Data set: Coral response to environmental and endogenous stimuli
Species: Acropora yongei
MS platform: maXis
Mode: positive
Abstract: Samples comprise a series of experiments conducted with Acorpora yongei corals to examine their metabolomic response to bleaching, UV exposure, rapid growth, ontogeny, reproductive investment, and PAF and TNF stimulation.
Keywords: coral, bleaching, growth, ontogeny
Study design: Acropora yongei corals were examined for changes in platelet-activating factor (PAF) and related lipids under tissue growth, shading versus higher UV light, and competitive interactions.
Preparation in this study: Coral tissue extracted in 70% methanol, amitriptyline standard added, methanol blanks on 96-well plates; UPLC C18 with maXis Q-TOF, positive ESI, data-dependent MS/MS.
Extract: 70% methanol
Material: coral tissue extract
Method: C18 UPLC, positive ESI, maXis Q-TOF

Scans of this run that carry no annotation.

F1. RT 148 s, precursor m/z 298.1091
Peak	mz	relative abundance
1	136.0609	100
2	137.0739	18
3	171.0049	18
4	231.0874	16
5	207.9029	16
6	212.9194	16
7	163.0085	16
8	176.9001	16
9	224.0326	16
10	257.9014	16

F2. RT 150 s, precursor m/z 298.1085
Peak	mz	relative abundance
1	136.0600	100
2	137.0646	44
3	103.0215	23
4	139.1180	22
5	194.9181	19
6	168.9241	19
7	152.0515	19
8	117.0389	18
9	254.8996	18
10	247.0806	17

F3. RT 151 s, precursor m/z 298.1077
Peak	mz	relative abundance
1	136.0620	100
2	119.0334	24
3	103.0778	16
4	281.8463	15
5	248.9355	14
6	121.0601	14
7	176.0168	13
8	182.9244	12
9	222.1150	11
10	254.9022	10

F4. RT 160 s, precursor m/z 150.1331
Peak	mz	relative abundance
1	135.1027	100
2	134.0959	32
3	120.0822	20
4	150.1307	17
5	115.0515	8
6	118.0768	8
7	106.0676	7
8	136.1080	7
9	116.9269	6
10	118.9260	6

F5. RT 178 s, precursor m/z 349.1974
Peak	mz	relative abundance
1	331.0729	100
2	208.9227	91
3	260.1369	91
4	188.9325	90
5	259.0531	85
6	344.0933	84
7	129.1055	83
8	243.0614	83
9	334.1399	83
10	231.9503	81

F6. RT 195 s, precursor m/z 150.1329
Peak	mz	relative abundance
1	135.1037	100
2	134.0967	34
3	120.0795	22
4	136.1054	14
5	107.0725	10
6	121.0776	7
7	148.1111	6
8	107.0898	6
9	134.9380	6
10	118.0597	6

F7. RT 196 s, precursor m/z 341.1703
Peak	mz	relative abundance
1	181.0840	100
2	121.0627	26
3	149.0108	21
4	123.0834	18
5	199.8786	17
6	113.0898	16
7	101.9477	16
8	245.8937	15
9	281.0527	15
10	250.0932	14

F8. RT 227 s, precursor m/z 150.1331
Peak	mz	relative abundance
1	135.1034	100
2	134.0948	72
3	136.1072	28
4	120.0779	16
5	118.0614	7
6	121.0885	6
7	119.0717	5
8	103.0515	5
9	106.0695	5
10	107.0082	4

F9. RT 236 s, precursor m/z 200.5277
Peak	mz	relative abundance
1	158.9688	100
2	140.9591	62
3	176.9808	47
4	101.9490	36
5	114.9511	28
6	117.9340	25
7	102.9567	20
8	177.9815	20
9	182.9919	20
10	194.9825	20

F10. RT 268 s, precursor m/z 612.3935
Peak	mz	relative abundance
1	594.3591	100
2	104.1049	85
3	132.1022	83
4	282.1539	58
5	209.0751	56
6	383.1713	48
7	291.1195	45
8	413.2084	45
9	445.2686	45
10	205.0373	44

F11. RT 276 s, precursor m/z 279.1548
Peak	mz	relative abundance
1	141.0485	100
2	139.0301	30
3	176.9052	25
4	158.0738	23
5	185.0355	23
6	200.9459	23
7	123.0942	21
8	267.1293	21
9	227.1351	20
10	147.0829	20

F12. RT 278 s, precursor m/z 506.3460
Peak	mz	relative abundance
1	504.3071	100
2	174.0661	59
3	400.1739	56
4	427.8351	56
5	189.0874	54
6	173.0985	51
7	201.1126	51
8	434.8450	51
9	487.2607	51
10	351.1682	50

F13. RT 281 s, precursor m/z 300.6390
Peak	mz	relative abundance
1	244.1281	100
2	165.0716	91
3	235.1316	82
4	281.2224	60
5	149.9693	59
6	188.0992	58
7	181.0990	53
8	251.1231	53
9	264.1390	52
10	253.1374	50

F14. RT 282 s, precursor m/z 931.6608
Peak	mz	relative abundance
1	466.3158	100
2	430.2949	98
3	448.3022	62
4	431.2986	56
5	412.2830	50
6	467.3200	39
7	449.3096	22
8	450.3014	17
9	754.1702	15
10	414.2876	14

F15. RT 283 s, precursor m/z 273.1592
Peak	mz	relative abundance
1	244.1321	100
2	190.0841	84
3	271.2008	69
4	127.0267	66
5	107.0825	58
6	204.1408	57
7	123.0522	50
8	173.0800	50
9	124.0455	49
10	105.0703	48

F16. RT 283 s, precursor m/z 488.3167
Peak	mz	relative abundance
1	470.2876	100
2	413.2657	83
3	414.2659	57
4	317.1297	53
5	252.1427	49
6	126.0261	46
7	191.1823	46
8	486.2603	46
9	373.1677	44
10	334.8643	43

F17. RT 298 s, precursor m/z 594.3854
Peak	mz	relative abundance
1	251.1360	100
2	408.9365	96
3	178.1041	86
4	329.1861	86
5	383.2152	83
6	306.1726	82
7	291.1339	81
8	505.9358	81
9	349.1590	79
10	253.1395	78

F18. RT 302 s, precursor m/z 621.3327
Peak	mz	relative abundance
1	488.4346	100
2	473.0753	77
3	483.0615	74
4	606.2994	74
5	521.3515	71
6	619.3153	70
7	251.1043	68
8	268.1814	68
9	117.0928	66
10	121.0604	64

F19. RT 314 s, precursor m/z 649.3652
Peak	mz	relative abundance
1	215.1795	100
2	233.1906	94
3	325.2412	44
4	121.0991	44
5	163.0691	41
6	205.1945	40
7	147.1147	37
8	149.1313	35
9	173.1316	34
10	234.1943	33

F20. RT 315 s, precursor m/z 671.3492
Peak	mz	relative abundance
1	669.3025	100
2	669.4066	35
3	271.1558	34
4	437.1939	32
5	313.9418	31
6	532.5541	30
7	564.9041	30
8	163.1497	29
9	117.0671	28
10	363.1831	28

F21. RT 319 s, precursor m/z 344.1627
Peak	mz	relative abundance
1	263.1216	100
2	156.0374	63
3	147.0309	56
4	293.0545	54
5	219.0146	35
6	311.0635	34
7	289.1492	32
8	307.1581	28
9	237.0631	27
10	203.0186	27

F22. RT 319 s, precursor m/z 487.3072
Peak	mz	relative abundance
1	233.1869	100
2	215.1795	84
3	149.1330	78
4	121.1023	38
5	159.1150	38
6	135.1158	34
7	151.1147	33
8	107.0807	29
9	123.1146	29
10	133.0980	23

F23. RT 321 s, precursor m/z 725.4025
Peak	mz	relative abundance
1	401.2691	100
2	291.2079	60
3	163.0618	51
4	309.2220	51
5	145.0497	44
6	327.2352	43
7	402.2665	36
8	159.1149	34
9	253.1569	33
10	227.1427	31

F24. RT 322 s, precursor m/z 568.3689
Peak	mz	relative abundance
1	306.1533	100
2	361.2112	50
3	250.1273	26
4	362.2120	21
5	176.0946	17
6	233.1282	15
7	234.1340	14
8	307.1624	13
9	132.1027	13
10	233.1586	12

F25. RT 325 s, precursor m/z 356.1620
Peak	mz	relative abundance
1	275.1211	100
2	276.1310	76
3	194.0970	52
4	158.9968	47
5	156.0363	44
6	293.0510	37
7	219.0160	35
8	203.0207	35
9	177.0090	34
10	161.1339	33

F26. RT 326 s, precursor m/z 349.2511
Peak	mz	relative abundance
1	131.0845	100
2	159.1152	90
3	105.0689	89
4	173.1325	86
5	145.1009	67
6	119.0851	64
7	215.1770	60
8	147.1160	58
9	143.0843	55
10	141.0688	51

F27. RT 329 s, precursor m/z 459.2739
Peak	mz	relative abundance
1	457.2015	100
2	179.1171	66
3	357.1466	65
4	211.0857	64
5	390.9394	61
6	156.0345	60
7	260.0566	60
8	214.9984	59
9	307.3466	59
10	288.0480	55

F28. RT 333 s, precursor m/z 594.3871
Peak	mz	relative abundance
1	468.2579	100
2	132.1006	82
3	306.1532	59
4	469.2630	54
5	346.1830	37
6	386.2117	27
7	104.1051	22
8	470.2546	22
9	176.0913	21
10	427.2593	18

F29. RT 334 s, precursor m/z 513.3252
Peak	mz	relative abundance
1	259.2037	100
2	133.0998	83
3	241.1957	49
4	145.1007	46
5	159.1178	43
6	510.2755	43
7	147.1192	41
8	351.2575	35
9	135.1164	34
10	149.0968	33

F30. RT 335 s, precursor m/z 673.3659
Peak	mz	relative abundance
1	259.2026	100
2	161.1360	61
3	163.0613	59
4	241.1938	59
5	175.1467	58
6	260.2106	54
7	351.2574	53
8	159.1199	44
9	163.1144	42
10	342.0959	41

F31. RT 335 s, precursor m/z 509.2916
Peak	mz	relative abundance
1	271.1259	100
2	333.1843	99
3	104.1072	97
4	334.1784	94
5	449.2469	94
6	294.9254	93
7	278.1175	89
8	211.1497	87
9	153.0486	84
10	203.0513	84

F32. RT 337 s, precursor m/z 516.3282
Peak	mz	relative abundance
1	184.0716	100
2	291.1506	31
3	175.1558	30
4	259.2167	23
5	359.1808	22
6	455.2267	20
7	425.2129	19
8	374.2066	19
9	329.1749	19
10	244.9269	18

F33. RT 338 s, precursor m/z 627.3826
Peak	mz	relative abundance
1	285.2433	100
2	211.2051	53
3	303.2523	31
4	163.0590	20
5	286.2456	18
6	304.2546	12
7	212.2086	11
8	229.2144	11
9	145.0490	10
10	193.1947	7

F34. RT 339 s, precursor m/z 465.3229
Peak	mz	relative abundance
1	285.2442	100
2	211.2057	53
3	463.2231	28
4	103.0378	22
5	334.1516	20
6	123.1188	19
7	191.1772	19
8	293.1920	19
9	279.1742	18
10	135.1147	18

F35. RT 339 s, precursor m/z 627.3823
Peak	mz	relative abundance
1	285.2410	100
2	211.2047	64
3	303.2511	32
4	286.2469	18
5	212.2084	17
6	145.0468	16
7	193.1920	14
8	229.2146	13
9	146.0594	10
10	155.1090	10

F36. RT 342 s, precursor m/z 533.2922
Peak	mz	relative abundance
1	259.0795	100
2	473.2500	80
3	374.1762	41
4	161.0717	37
5	505.2019	36
6	253.1047	35
7	320.3955	35
8	151.1367	34
9	285.2439	33
10	319.1891	33

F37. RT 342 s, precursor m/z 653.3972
Peak	mz	relative abundance
1	237.2189	100
2	311.2607	94
3	238.2274	55
4	219.2090	47
5	220.2136	39
6	650.3373	38
7	199.1673	32
8	329.2670	32
9	417.2283	26
10	172.1261	24

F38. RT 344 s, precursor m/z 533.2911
Peak	mz	relative abundance
1	453.8699	100
2	228.0516	93
3	233.9680	88
4	181.1209	87
5	351.1853	83
6	477.2778	83
7	97.0683	79
8	207.1323	78
9	233.0799	78
10	395.1584	78

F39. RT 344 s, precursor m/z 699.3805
Peak	mz	relative abundance
1	285.2187	100
2	267.2083	96
3	365.2379	89
4	201.1626	80
5	163.0607	65
6	189.1684	64
7	145.1037	63
8	147.1162	63
9	370.1569	59
10	145.0678	57

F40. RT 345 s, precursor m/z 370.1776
Peak	mz	relative abundance
1	289.1369	100
2	293.0511	63
3	208.1113	55
4	311.0666	42
5	131.0003	31
6	237.0563	30
7	228.0553	30
8	119.0872	28
9	219.0560	27
10	341.1767	25

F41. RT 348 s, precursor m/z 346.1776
Peak	mz	relative abundance
1	265.1393	100
2	156.0344	62
3	293.0528	61
4	147.0297	57
5	145.1023	42
6	215.1800	42
7	257.1866	38
8	219.0544	36
9	228.0558	36
10	173.0989	32

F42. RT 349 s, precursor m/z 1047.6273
Peak	mz	relative abundance
1	535.2912	100
2	536.2894	47
3	537.2935	21
4	317.2370	16
5	571.8266	16
6	121.0869	15
7	534.2734	15
8	159.0928	15
9	539.3038	15
10	606.8596	15

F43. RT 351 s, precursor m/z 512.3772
Peak	mz	relative abundance
1	104.1062	100
2	132.1024	35
3	178.1072	33
4	105.0663	30
5	161.1326	21
6	145.1039	16
7	379.1906	15
8	337.9684	14
9	234.1357	13
10	313.2550	13

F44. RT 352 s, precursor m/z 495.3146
Peak	mz	relative abundance
1	184.0721	100
2	119.0862	97
3	104.1062	47
4	105.0679	40
5	259.2018	34
6	200.1548	33
7	161.1311	31
8	118.0512	31
9	91.0536	30
10	493.3448	30

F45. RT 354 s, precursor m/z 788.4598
Peak	mz	relative abundance
1	533.2792	100
2	532.2806	78
3	532.7814	44
4	534.2729	36
5	533.1418	30
6	334.2645	26
7	534.3235	25
8	738.8008	23
9	531.2733	23
10	295.2129	22

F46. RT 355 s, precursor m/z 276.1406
Peak	mz	relative abundance
1	131.0013	100
2	147.0311	36
3	191.0207	36
4	119.0837	33
5	156.0337	30
6	149.0109	22
7	133.0995	22
8	203.0221	21
9	161.1316	21
10	138.0239	20

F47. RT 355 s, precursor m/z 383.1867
Peak	mz	relative abundance
1	302.1447	100
2	156.0356	68
3	237.0633	53
4	228.0576	51
5	367.1974	42
6	311.0645	38
7	381.1946	34
8	293.0545	32
9	221.1218	32
10	291.0475	28

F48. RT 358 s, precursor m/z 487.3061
Peak	mz	relative abundance
1	203.0507	100
2	405.1984	73
3	356.0426	70
4	323.3162	64
5	107.0848	61
6	255.0716	59
7	313.3424	59
8	413.1570	59
9	396.1240	58
10	132.1034	57

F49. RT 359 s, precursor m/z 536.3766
Peak	mz	relative abundance
1	104.1059	100
2	309.2520	27
3	196.1039	27
4	365.9532	25
5	307.1975	25
6	222.9442	24
7	217.0877	23
8	105.1122	23
9	323.1911	23
10	403.2342	23

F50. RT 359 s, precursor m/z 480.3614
Peak	mz	relative abundance
1	104.1057	100
2	184.0734	59
3	233.0860	23
4	221.1471	21
5	150.0672	20
6	297.0417	20
7	242.0937	20
8	321.1586	20
9	237.0618	19
10	426.3019	18

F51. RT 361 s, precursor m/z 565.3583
Peak	mz	relative abundance
1	184.0727	100
2	121.0999	30
3	223.1471	25
4	311.2390	24
5	302.1473	20
6	125.0008	17
7	133.1001	17
8	131.0835	16
9	147.1168	16
10	269.2272	13

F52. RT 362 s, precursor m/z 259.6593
Peak	mz	relative abundance
1	162.9463	100
2	180.9560	99
3	104.1068	84
4	192.9594	75
5	184.0744	70
6	198.9662	61
7	244.0220	53
8	210.9683	51
9	139.0291	46
10	226.0137	46

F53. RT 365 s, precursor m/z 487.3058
Peak	mz	relative abundance
1	336.9044	100
2	139.0292	92
3	157.0985	88
4	187.1430	83
5	337.1199	80
6	413.1617	80
7	177.1337	79
8	213.0428	78
9	231.0519	78
10	185.1391	74

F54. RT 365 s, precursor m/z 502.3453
Peak	mz	relative abundance
1	443.2516	100
2	444.2558	50
3	104.1065	24
4	194.0361	16
5	445.2571	15
6	157.0810	15
7	387.0512	14
8	393.9333	14
9	197.0473	13
10	319.1967	13

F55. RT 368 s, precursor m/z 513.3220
Peak	mz	relative abundance
1	104.1075	100
2	261.2214	71
3	184.0744	69
4	105.1084	52
5	124.9982	41
6	475.2370	41
7	183.1104	39
8	161.1320	38
9	347.1531	38
10	149.1320	36

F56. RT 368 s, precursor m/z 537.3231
Peak	mz	relative abundance
1	175.1462	100
2	145.1022	87
3	184.0722	77
4	159.1144	77
5	147.1129	69
6	267.2083	63
7	211.1407	61
8	286.2247	61
9	121.0995	55
10	149.0969	54

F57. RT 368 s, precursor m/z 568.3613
Peak	mz	relative abundance
1	184.0729	100
2	104.1043	24
3	565.3867	20
4	368.1254	14
5	136.9969	14
6	566.3640	14
7	227.1483	13
8	143.0870	13
9	394.8487	13
10	133.0633	13

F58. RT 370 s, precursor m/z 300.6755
Peak	mz	relative abundance
1	104.1057	100
2	234.1337	93
3	132.1016	90
4	117.0682	69
5	131.0018	57
6	131.0876	46
7	177.0922	38
8	157.0982	37
9	169.1001	33
10	179.0385	32

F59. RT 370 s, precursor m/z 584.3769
Peak	mz	relative abundance
1	525.2811	100
2	526.2841	25
3	527.2850	11
4	481.2557	7
5	544.3632	5
6	482.2562	5
7	425.2789	4
8	367.1956	4
9	426.2603	4
10	563.3712	3

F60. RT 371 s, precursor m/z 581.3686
Peak	mz	relative abundance
1	525.2821	100
2	425.2610	21
3	526.2926	20
4	481.2555	16
5	363.2017	14
6	243.1550	13
7	281.1393	13
8	360.2191	11
9	579.3286	11
10	121.1021	11
